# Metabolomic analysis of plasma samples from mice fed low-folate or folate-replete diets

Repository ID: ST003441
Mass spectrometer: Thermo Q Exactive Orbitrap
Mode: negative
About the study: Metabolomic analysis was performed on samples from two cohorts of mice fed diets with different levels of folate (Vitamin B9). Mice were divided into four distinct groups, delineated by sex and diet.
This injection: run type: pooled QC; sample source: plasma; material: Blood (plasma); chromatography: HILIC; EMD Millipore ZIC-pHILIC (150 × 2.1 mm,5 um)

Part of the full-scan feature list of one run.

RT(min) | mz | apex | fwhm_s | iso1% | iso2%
2.26 | 105.056 | 2.4e4 | 16 | - | -
2.28 | 295.131 | 1.7e5 | 13 | - | -
2.28 | 390.054 | 1.1e5 | 12 | - | -
2.28 | 191.020 | 7.3e4 | 18 | - | -
2.28 | 226.018 | 3.3e4 | 8 | - | -
2.30 | 272.884 | 7.7e4 | 15 | - | -
2.30 | 343.064 | 4.4e4 | 11 | - | -
2.30 | 411.091 | 4.2e4 | 13 | - | -
2.30 | 184.062 | 3.0e4 | 12 | - | -
2.32 | 146.025 | 6.9e4 | 73 | - | -
2.32 | 380.049 | 4.3e4 | 8 | - | -
2.32 | 310.130 | 4.0e4 | 24 | - | -
2.32 | 195.906 | 3.7e4 | 15 | - | -
2.32 | 171.832 | 3.1e4 | 37 | - | -
2.32 | 208.935 | 2.2e4 | 7 | - | -
2.34 | 169.834 | 6.3e4 | 43 | - | -
2.34 | 239.998 | 4.1e4 | 11 | - | -
2.34 | 122.073 | 3.0e4 | 27 | - | -
2.36 | 125.900 | 1.3e5 | 106 | - | -
2.36 | 167.837 | 5.8e4 | 43 | - | -
2.36 | 232.024 | 5.2e4 | 10 | - | -
2.36 | 395.993 | 3.6e4 | 29 | - | -
2.36 | 82.030 | 2.4e4 | 212 | - | -
2.36 | 112.986 | 2.3e4 | 7 | - | -
2.38 | 213.964 | 2.1e5 | 11 | - | -
2.38 | 199.007 | 1.0e5 | 14 | - | -
2.38 | 203.002 | 7.7e4 | 10 | - | -
2.40 | 130.088 | 4.2e4 | 36 | - | -
2.40 | 136.041 | 2.8e4 | 205 | - | -
2.44 | 100.041 | 3.2e4 | 207 | - | -
2.44 | 191.108 | 2.4e4 | 41 | - | -
2.44 | 82.041 | 2.4e4 | 167 | - | -
2.46 | 137.025 | 1.2e5 | 13 | - | -
2.46 | 79.957 | 1.1e5 | 19 | - | -
2.46 | 188.003 | 2.8e4 | 11 | - | -
2.46 | 116.036 | 2.2e4 | 23 | - | -
2.48 | 173.991 | 1.4e5 | 11 | - | -
2.48 | 260.929 | 2.8e4 | 17 | - | -
2.48 | 424.935 | 2.8e4 | 6 | - | -
2.50 | 93.035 | 2.4e5 | 16 | - | -
